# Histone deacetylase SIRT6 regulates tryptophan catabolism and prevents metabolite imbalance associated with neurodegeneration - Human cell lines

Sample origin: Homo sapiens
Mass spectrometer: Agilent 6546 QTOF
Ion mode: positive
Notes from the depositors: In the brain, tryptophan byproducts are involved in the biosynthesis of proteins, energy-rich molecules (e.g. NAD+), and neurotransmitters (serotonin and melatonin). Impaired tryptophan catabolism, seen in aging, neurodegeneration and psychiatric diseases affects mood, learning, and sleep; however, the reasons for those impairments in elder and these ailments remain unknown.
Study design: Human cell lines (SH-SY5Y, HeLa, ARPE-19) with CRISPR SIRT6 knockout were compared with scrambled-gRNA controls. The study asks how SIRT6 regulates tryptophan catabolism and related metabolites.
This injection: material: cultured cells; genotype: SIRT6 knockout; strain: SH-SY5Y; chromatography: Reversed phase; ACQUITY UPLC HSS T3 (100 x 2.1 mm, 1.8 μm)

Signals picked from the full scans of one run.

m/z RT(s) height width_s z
920.242 134 2.4e5 6 1
230.186 134 2.3e5 6 -
470.143 134 1.9e5 8 1
248.149 134 1.8e5 8 1
104.053 134 1.7e5 8 -
182.082 135 1.0e7 9 1
268.104 135 5.2e5 8 1
363.155 135 3.3e5 5 1
165.055 135 2.9e5 9 1
219.097 135 2.9e5 8 1
313.176 135 2.7e5 8 1
320.091 135 1.9e5 8 1
637.157 136 1.1e6 8 1
613.159 136 8.5e5 9 1
815.086 136 2.0e5 8 1
330.073 137 2.8e6 8 1
346.047 137 3.8e5 6 1
635.141 137 3.1e5 8 1
837.068 137 2.7e5 6 1
859.050 137 2.7e5 6 1
659.138 137 2.4e5 5 1
380.112 137 1.9e5 6 1
352.055 139 4.6e5 11 1
132.105 140 4.0e7 24 -
147.076 140 7.6e5 73 -
529.985 140 5.2e5 14 1
204.063 140 4.3e5 10 1
551.966 141 3.4e5 18 1
639.097 141 3.4e5 13 1
220.037 141 2.2e5 10 1
374.036 141 1.9e5 16 1
133.106 142 1.5e7 14 1
86.097 142 1.4e7 14 1
263.197 142 1.6e6 9 1
184.073 142 5.9e5 16 -
132.233 142 4.5e5 9 1
132.243 142 3.8e5 5 1
132.263 142 3.7e5 8 1
132.251 142 3.4e5 5 1
132.274 142 3.1e5 5 1
132.293 142 2.7e5 6 1
132.284 142 2.7e5 6 -
116.071 142 2.7e5 69 -
169.058 142 2.6e5 20 -
132.304 142 2.5e5 5 -
132.313 142 2.5e5 5 1
132.087 142 2.5e5 13 -
132.323 142 2.4e5 5 1
263.160 142 2.4e5 6 1
132.338 142 2.1e5 5 3
132.353 142 1.6e5 5 1
154.084 144 2.9e6 11 1
176.066 144 8.9e5 11 1
285.178 144 8.1e5 9 1
329.142 144 3.4e5 8 1
170.058 145 3.7e5 10 1
305.170 145 2.1e5 5 1
334.197 146 1.7e5 5 1
162.998 147 5.2e5 6 1
316.074 147 2.9e5 8 1
282.191 149 2.3e5 5 1
101.023 149 2.0e5 8 -
173.078 150 2.2e5 6 -
185.042 150 2.1e5 6 -
262.165 151 8.9e5 5 1
146.081 151 5.0e5 5 1
277.176 151 3.1e5 5 -
168.063 151 2.8e5 6 1
294.154 152 1.6e5 6 -
218.140 155 2.7e7 9 1
240.120 155 4.4e5 6 1
219.176 155 1.8e5 6 -
350.101 157 8.3e5 5 1
372.083 157 2.3e5 6 1
294.154 161 4.4e5 6 1
221.092 161 2.2e5 5 1
262.165 162 1.5e6 8 1
148.060 164 2.7e5 60 -
122.096 165 5.1e5 6 1
144.048 166 3.2e5 5 1
80.948 166 3.0e5 53 -
271.075 170 1.1e6 14 1
240.084 170 2.0e5 6 -
294.145 174 1.6e5 6 1
408.107 175 1.8e5 6 1
210.196 176 5.9e5 6 1
177.102 179 5.1e5 6 1
160.076 179 1.9e5 6 1
247.129 180 1.0e6 5 1
186.112 181 1.6e5 6 -
164.037 182 1.8e5 6 -
162.112 185 2.6e5 6 1
232.118 186 3.4e5 8 1
194.048 188 1.7e5 6 -
132.077 189 1.9e5 45 -
115.039 191 7.7e6 6 1
155.032 191 1.9e6 8 1
206.055 191 2.6e5 14 1
281.113 191 2.2e5 8 1
353.019 191 1.8e5 8 1
309.056 193 1.3e6 6 1
133.050 193 1.2e6 6 1
87.044 193 1.2e6 6 1
177.013 193 1.2e6 6 1
331.037 193 6.5e5 6 1
140.068 193 4.0e5 8 1
692.956 193 2.1e5 8 1
463.079 193 2.0e5 5 1
276.180 198 1.6e5 6 1
99.044 199 2.7e5 5 1
139.037 199 2.5e5 5 1
122.081 199 1.7e5 35 1
508.002 200 2.4e5 49 1
64.016 201 4.5e6 26 1
394.127 201 2.2e5 8 1
240.102 203 3.0e5 5 1
260.160 206 3.1e5 6 1
167.091 208 2.3e7 13 1
120.081 208 1.1e7 13 1
331.166 208 5.8e6 9 1
188.068 208 4.5e6 11 1
204.042 208 9.6e5 11 1
210.050 208 8.6e5 11 1
166.233 208 6.5e5 9 1
353.147 208 6.0e5 10 1
166.244 208 5.7e5 9 1
149.060 208 5.6e5 13 -
166.253 208 5.2e5 9 1
166.266 208 5.0e5 9 1
131.049 208 4.7e5 13 1
166.279 208 4.2e5 9 1
166.300 208 3.7e5 9 2
166.290 208 3.6e5 9 3
360.201 208 3.4e5 6 1
584.171 208 3.2e5 9 1
166.313 208 3.2e5 9 2
562.189 208 3.1e5 9 1
166.070 208 2.9e5 11 2
103.054 208 2.8e5 13 1
267.109 208 2.6e5 6 1
397.111 208 2.6e5 10 1
107.049 208 2.0e5 13 1
166.322 209 3.0e5 9 3
673.081 209 2.8e5 14 1
166.350 209 2.2e5 8 2
166.368 209 2.1e5 8 2
217.105 209 2.0e5 8 1
166.383 209 1.9e5 9 2
166.402 209 1.8e5 6 -
166.334 210 2.6e5 9 2
167.120 211 7.4e5 8 -
265.155 214 4.8e6 6 1
166.089 215 4.0e7 20 -
100.076 215 8.0e6 6 1
122.058 215 8.0e6 6 1
199.144 215 6.1e5 6 1
221.126 215 5.8e5 5 1
237.087 218 1.9e6 8 1
259.069 218 2.7e5 6 1
209.092 220 8.2e5 8 1
221.092 221 1.9e5 9 1
182.080 221 1.8e5 9 1
233.149 223 1.6e5 9 1
311.123 224 3.4e5 6 1
220.119 228 2.8e7 9 1
461.212 228 2.3e7 9 1
242.101 228 2.1e7 9 1
258.074 228 1.9e6 9 1
483.192 228 1.7e6 6 1
359.178 228 3.8e5 8 1
724.284 228 3.0e5 6 1
702.302 228 3.0e5 6 1
462.262 228 2.6e5 6 -
385.196 228 2.5e5 8 1
477.182 228 2.3e5 6 1
499.165 228 2.0e5 6 1
505.174 228 1.8e5 10 1
221.156 228 1.8e5 6 -
749.094 228 1.7e5 9 1
157.083 229 4.8e5 6 1
242.135 230 7.0e5 10 1
264.082 231 3.3e5 11 1
261.144 241 4.9e5 6 1
247.129 244 3.2e5 6 1
260.160 248 3.0e5 8 1
64.016 249 5.1e6 173 -
527.220 256 3.7e5 8 2
516.229 256 3.7e5 8 2
157.084 261 1.6e6 8 1
508.002 263 3.6e5 152 -
203.139 263 1.8e5 9 1
553.206 263 1.8e5 9 2
234.079 265 3.2e5 6 1
146.118 269 1.2e6 8 1
189.123 269 7.0e5 8 1
228.084 273 1.7e5 8 1
606.919 274 1.9e5 158 -
231.170 275 1.7e5 10 -
232.155 278 5.6e6 8 1
247.129 283 9.1e5 8 1
261.144 286 8.6e5 8 1
234.079 286 2.0e5 8 1
232.156 303 2.4e7 11 1
254.136 303 2.5e5 8 1
146.117 314 1.8e5 9 -
261.131 318 1.7e6 8 1
239.149 318 1.9e5 8 1
249.157 320 2.8e6 9 1
227.175 320 2.3e6 8 1
475.325 320 2.0e6 6 1
265.131 320 2.5e5 9 1
157.083 323 3.4e5 8 1
229.154 330 3.5e5 14 1
122.081 335 2.6e5 81 -
276.180 354 2.4e5 8 1
298.097 358 4.0e6 8 1
118.086 358 1.5e6 79 1
261.145 363 2.0e6 9 1
229.155 367 4.1e5 25 1
335.106 373 4.1e5 8 1
307.064 373 2.2e5 6 1
294.144 375 2.8e5 6 1
601.334 377 1.8e5 20 1
234.079 378 1.9e5 9 1
89.507 378 1.7e5 155 -
223.108 382 4.2e5 6 1
144.175 383 2.4e5 6 1
276.180 387 2.3e5 5 1
712.092 388 2.0e5 9 1
205.100 389 3.9e7 10 -
206.102 389 1.7e7 9 1
409.189 389 1.6e7 8 1
188.071 389 1.2e7 8 1
159.092 389 2.5e5 9 -
231.170 390 3.1e5 6 1
318.182 392 7.1e6 6 1
261.145 392 2.0e6 6 1
431.169 392 2.9e5 10 1
114.093 393 3.7e7 8 1
227.177 393 2.1e7 6 1
197.128 393 3.4e5 6 1
243.053 393 2.8e5 11 1
136.074 394 1.8e7 8 1
249.158 394 3.7e6 6 1
152.047 394 3.8e5 8 1
177.100 394 1.6e5 8 1
369.213 396 1.7e5 10 1
281.113 397 2.8e5 9 1
305.157 401 1.6e6 5 1
300.201 401 2.7e5 5 1
283.175 401 1.7e5 5 -
295.129 402 1.9e5 8 1
396.158 402 1.7e5 6 1
192.069 403 4.7e6 6 1
214.051 403 3.8e6 6 1
786.164 403 1.6e6 6 1
348.070 403 9.1e5 6 1
439.101 403 8.3e5 6 1
405.112 403 8.0e5 5 1
808.145 403 4.6e5 6 1
174.058 403 4.4e5 6 1
230.025 403 3.6e5 8 1
144.065 403 2.7e5 6 -
413.141 403 2.0e5 5 -
258.662 403 1.6e5 6 2
381.527 406 4.5e5 6 3
571.787 406 2.6e5 6 2
421.174 407 1.6e5 6 -
442.146 409 3.6e5 5 1
621.945 409 3.2e5 8 -
221.577 409 2.6e5 5 2
828.092 411 8.6e6 8 1
709.937 411 8.5e6 8 1
710.080 411 8.2e6 8 1
828.426 411 6.3e6 8 1
710.223 411 6.1e6 8 1
709.793 411 6.1e6 8 1
827.924 411 6.1e6 8 3
710.365 411 3.9e6 8 -
993.507 411 3.3e6 8 1
993.707 411 3.3e6 8 1
993.907 411 2.6e6 8 1
993.306 411 2.5e6 8 1
709.649 411 2.4e6 8 1
827.756 411 2.4e6 8 -
621.319 411 2.3e6 8 -
621.445 411 2.3e6 8 -
710.508 411 2.2e6 6 -
828.758 411 2.2e6 8 -
621.570 411 1.7e6 6 -
621.194 411 1.7e6 8 2
994.107 411 1.6e6 8 1
993.105 411 1.0e6 8 -
621.068 411 6.3e5 8 1
621.820 411 5.3e5 8 -
831.752 411 4.2e5 8 3
997.901 411 4.2e5 8 1
828.630 411 4.0e5 5 -
998.102 411 4.0e5 8 -
998.302 411 3.3e5 8 -
831.585 411 3.2e5 8 3
997.701 411 3.0e5 8 1
998.502 411 2.2e5 8 -
168.175 412 1.4e6 5 1
244.154 412 6.9e5 5 1
706.084 417 6.4e6 8 1
706.228 417 6.0e6 8 1
823.597 417 5.6e6 8 3
705.941 417 4.5e6 8 1
706.370 417 4.5e6 8 1
823.430 417 4.1e6 8 3
706.513 417 2.9e6 8 -
988.113 417 2.3e6 8 1
988.314 417 2.2e6 8 1
617.949 417 2.1e6 8 -
618.074 417 2.0e6 8 -
705.797 417 1.8e6 8 1
988.514 417 1.7e6 8 1
987.913 417 1.7e6 8 1
706.656 417 1.6e6 6 -
823.261 417 1.6e6 8 -
618.199 417 1.5e6 8 -
617.823 417 1.5e6 8 2
988.714 417 1.1e6 8 -
987.712 417 6.8e5 8 -
617.698 417 5.8e5 8 1
618.450 417 5.0e5 8 -
823.969 417 4.4e5 5 -
992.508 417 3.2e5 8 -
992.709 417 3.2e5 8 -
618.575 417 2.6e5 8 -
992.909 417 2.5e5 8 -
992.308 417 2.4e5 8 -
549.400 417 2.2e5 8 -
549.511 417 2.0e5 8 -
160.043 417 1.8e5 6 -
263.139 417 1.7e5 6 1
549.288 417 1.6e5 6 3
864.035 419 2.6e5 9 1
863.891 419 2.5e5 9 1
864.178 419 2.3e5 9 1
863.748 419 2.1e5 9 1
864.321 419 1.9e5 9 1
421.175 419 1.8e5 6 -
863.604 419 1.7e5 9 1
349.183 422 6.4e5 6 1
245.186 422 3.5e5 5 1
344.227 422 1.7e5 6 -
130.159 423 6.8e6 6 1
295.129 423 1.5e6 6 1
457.111 424 6.4e5 5 1
254.102 426 2.2e5 5 -
869.319 426 2.1e5 9 -
870.037 427 7.1e5 8 1
869.894 427 6.9e5 9 1
247.144 427 6.6e5 5 1
870.180 427 6.5e5 8 1
869.750 427 6.3e5 9 1
870.323 427 5.6e5 8 1
869.607 427 5.3e5 9 1
869.463 427 3.5e5 9 -
472.276 428 5.3e5 5 1
870.466 428 4.3e5 8 1
246.172 431 2.9e7 6 1
153.139 431 1.2e6 5 1
247.210 431 2.8e5 5 -
491.332 431 2.8e5 5 -
268.152 431 2.6e5 5 1
190.107 432 5.2e5 5 1
212.089 432 2.3e5 5 -
220.118 433 3.8e5 5 -
242.100 433 2.5e5 6 -
273.168 434 2.9e5 6 2
171.099 436 5.1e5 6 1
441.234 436 1.6e5 6 1
262.118 436 1.6e5 5 -
393.209 437 3.6e5 6 1
200.092 437 1.6e5 5 -
246.190 438 5.2e5 6 -
245.186 439 8.1e5 6 -
220.118 442 4.7e5 6 1
242.100 442 3.1e5 6 1
346.197 442 2.1e5 6 1
362.241 444 2.0e6 6 1
340.259 444 7.1e5 6 1
614.289 444 1.8e5 6 2
377.145 447 4.1e5 5 1
437.235 447 3.0e5 6 1
266.139 448 7.1e5 6 1
244.657 448 2.7e5 5 2
243.134 449 4.2e5 6 1
245.186 452 7.5e5 5 1
209.128 453 3.5e5 6 1
461.254 456 8.3e5 5 1
160.133 456 4.2e5 5 1
180.065 456 4.2e5 5 1
481.261 456 2.3e5 6 1
175.034 457 3.0e5 8 1
335.107 459 8.2e6 5 1
357.087 459 2.4e5 5 1
